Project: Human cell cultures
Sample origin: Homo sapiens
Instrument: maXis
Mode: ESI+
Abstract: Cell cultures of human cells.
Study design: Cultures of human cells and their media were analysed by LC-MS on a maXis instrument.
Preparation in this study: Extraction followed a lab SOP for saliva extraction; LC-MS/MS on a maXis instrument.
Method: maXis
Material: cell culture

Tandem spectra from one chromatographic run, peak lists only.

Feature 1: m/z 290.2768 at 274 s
m/z 242.2469 | int 100; m/z 161.1122 | int 54; m/z 243.2502 | int 33; m/z 121.0459 | int 33; m/z 127.1518 | int 32; m/z 183.0342 | int 31; m/z 288.2147 | int 31; m/z 249.1228 | int 30; m/z 126.9624 | int 29; m/z 275.1856 | int 29

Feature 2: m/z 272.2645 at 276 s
m/z 272.2677 | int 100; m/z 254.2485 | int 49; m/z 169.0355 | int 17; m/z 201.1740 | int 16; m/z 231.0558 | int 14; m/z 256.2653 | int 13; m/z 230.0255 | int 11; m/z 237.1120 | int 11; m/z 213.1601 | int 7

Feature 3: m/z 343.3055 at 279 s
m/z 240.2328 | int 100; m/z 261.9234 | int 16; m/z 241.2422 | int 13; m/z 242.2296 | int 11; m/z 134.9882 | int 10; m/z 305.9633 | int 10; m/z 198.1196 | int 9; m/z 177.0391 | int 9; m/z 239.9637 | int 8; m/z 218.8914 | int 7

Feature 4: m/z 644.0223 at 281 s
m/z 510.9228 | int 100; m/z 199.0928 | int 95; m/z 100.1006 | int 94; m/z 599.9728 | int 81; m/z 323.0969 | int 80; m/z 427.9700 | int 80; m/z 99.9869 | int 59; m/z 543.3406 | int 47; m/z 588.9261 | int 47; m/z 629.7532 | int 46

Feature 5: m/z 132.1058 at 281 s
m/z 132.1096 | int 100; m/z 86.0965 | int 29; m/z 113.9662 | int 21

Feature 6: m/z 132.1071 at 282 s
m/z 132.1038 | int 100; m/z 86.0956 | int 37

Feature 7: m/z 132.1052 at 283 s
m/z 132.1056 | int 100; m/z 86.0972 | int 29; m/z 114.9631 | int 12; m/z 113.9643 | int 9

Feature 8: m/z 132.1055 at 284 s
m/z 132.1037 | int 100; m/z 86.1003 | int 32; m/z 86.0819 | int 7; m/z 113.9670 | int 7

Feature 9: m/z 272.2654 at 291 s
m/z 153.0551 | int 100; m/z 230.9792 | int 98; m/z 105.0753 | int 89; m/z 148.0904 | int 75; m/z 115.9704 | int 65; m/z 157.0771 | int 58

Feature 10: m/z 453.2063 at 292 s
m/z 279.1244 | int 100; m/z 363.1172 | int 89; m/z 418.8780 | int 83; m/z 425.4335 | int 60; m/z 419.2483 | int 57; m/z 211.1062 | int 50; m/z 330.8424 | int 32; m/z 197.8460 | int 23; m/z 165.9188 | int 22; m/z 184.8828 | int 22

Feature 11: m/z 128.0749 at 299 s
m/z 128.0742 | int 100; m/z 92.9426 | int 17

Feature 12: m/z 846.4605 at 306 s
m/z 415.2127 | int 100; m/z 437.2017 | int 74; m/z 119.0861 | int 42; m/z 416.2188 | int 37; m/z 432.2436 | int 33; m/z 808.0082 | int 26; m/z 583.9831 | int 11; m/z 221.0624 | int 10; m/z 163.0586 | int 10; m/z 433.2378 | int 10

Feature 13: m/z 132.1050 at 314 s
m/z 132.1025 | int 100; m/z 86.0970 | int 25

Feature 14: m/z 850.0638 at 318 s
m/z 808.0049 | int 100; m/z 809.0158 | int 30; m/z 848.3328 | int 24; m/z 674.4067 | int 20; m/z 735.0974 | int 14; m/z 359.2159 | int 14; m/z 236.9658 | int 14; m/z 290.8847 | int 13; m/z 449.9600 | int 12; m/z 848.2721 | int 12

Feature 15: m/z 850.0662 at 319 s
m/z 807.9929 | int 100; m/z 809.0209 | int 25; m/z 349.3971 | int 24; m/z 348.1572 | int 21; m/z 762.9009 | int 20; m/z 259.0962 | int 19; m/z 635.9683 | int 19; m/z 692.7293 | int 18; m/z 438.9020 | int 17; m/z 307.1464 | int 16

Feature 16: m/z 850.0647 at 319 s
m/z 807.9980 | int 100; m/z 830.8894 | int 26; m/z 655.9736 | int 17; m/z 452.9745 | int 17; m/z 299.9295 | int 17; m/z 621.6889 | int 17; m/z 385.0852 | int 17; m/z 125.0306 | int 14; m/z 227.9316 | int 11; m/z 458.9187 | int 11

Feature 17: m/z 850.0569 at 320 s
m/z 807.9925 | int 100; m/z 850.0641 | int 37; m/z 828.6327 | int 27; m/z 809.0029 | int 23; m/z 675.9634 | int 19; m/z 713.7230 | int 18; m/z 845.8620 | int 17; m/z 358.9733 | int 15; m/z 248.9202 | int 14; m/z 808.0913 | int 12

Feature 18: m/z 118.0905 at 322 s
m/z 118.0869 | int 100; m/z 118.0620 | int 14; m/z 117.9572 | int 13

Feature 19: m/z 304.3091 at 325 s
m/z 91.0600 | int 100; m/z 80.9480 | int 84; m/z 107.0727 | int 73; m/z 169.0138 | int 63; m/z 285.1833 | int 59; m/z 247.1076 | int 46; m/z 222.0172 | int 45; m/z 302.2973 | int 28; m/z 180.9127 | int 20; m/z 250.1619 | int 14

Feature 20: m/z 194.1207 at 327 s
m/z 194.1169 | int 100; m/z 105.0714 | int 28; m/z 110.9409 | int 28; m/z 123.0823 | int 21; m/z 151.9361 | int 21; m/z 177.0058 | int 20; m/z 169.9647 | int 14

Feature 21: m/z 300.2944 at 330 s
m/z 300.2928 | int 100; m/z 143.1075 | int 23; m/z 151.9825 | int 21; m/z 225.1245 | int 19; m/z 263.8228 | int 19; m/z 282.2801 | int 18; m/z 245.2242 | int 16; m/z 179.8823 | int 16; m/z 140.9270 | int 14; m/z 278.1317 | int 13

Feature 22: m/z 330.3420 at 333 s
m/z 330.3378 | int 100; m/z 97.1071 | int 11; m/z 293.2560 | int 7; m/z 312.3365 | int 7; m/z 290.8630 | int 6; m/z 257.9955 | int 6; m/z 157.0153 | int 5; m/z 81.0701 | int 5; m/z 270.2232 | int 5; m/z 192.8370 | int 5

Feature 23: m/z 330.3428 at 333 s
m/z 330.3395 | int 100; m/z 124.0933 | int 10; m/z 104.0732 | int 8; m/z 227.0696 | int 8; m/z 120.1024 | int 7; m/z 98.9213 | int 6; m/z 230.1057 | int 6; m/z 106.0511 | int 6; m/z 105.8864 | int 6; m/z 271.1231 | int 5

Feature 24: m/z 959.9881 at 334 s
m/z 704.5392 | int 100; m/z 657.2402 | int 75; m/z 407.1902 | int 68; m/z 693.3651 | int 66; m/z 199.0869 | int 58; m/z 958.0057 | int 58; m/z 204.0820 | int 53; m/z 169.1079 | int 49; m/z 251.1161 | int 49; m/z 309.9845 | int 48

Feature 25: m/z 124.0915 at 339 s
m/z 124.0904 | int 100; m/z 124.0414 | int 26

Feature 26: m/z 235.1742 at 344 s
m/z 179.1107 | int 100; m/z 192.0818 | int 83; m/z 219.1578 | int 48; m/z 137.0962 | int 31; m/z 175.9333 | int 30

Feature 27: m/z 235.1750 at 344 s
m/z 235.1714 | int 100; m/z 220.1702 | int 19; m/z 217.9615 | int 18; m/z 211.0031 | int 14; m/z 179.1138 | int 8; m/z 132.8252 | int 3

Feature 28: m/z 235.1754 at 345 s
m/z 177.0809 | int 100; m/z 219.1590 | int 77; m/z 137.0980 | int 72; m/z 216.9535 | int 57; m/z 175.0292 | int 54

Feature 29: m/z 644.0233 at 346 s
m/z 644.0140 | int 100; m/z 400.1696 | int 11; m/z 230.1227 | int 10; m/z 352.9416 | int 9; m/z 532.5806 | int 9; m/z 120.0869 | int 9; m/z 163.0559 | int 9; m/z 514.0554 | int 9; m/z 407.9893 | int 8; m/z 349.0728 | int 7

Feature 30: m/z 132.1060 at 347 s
m/z 132.1044 | int 100; m/z 86.0989 | int 72; m/z 113.9670 | int 27; m/z 87.1017 | int 18; m/z 85.9904 | int 13
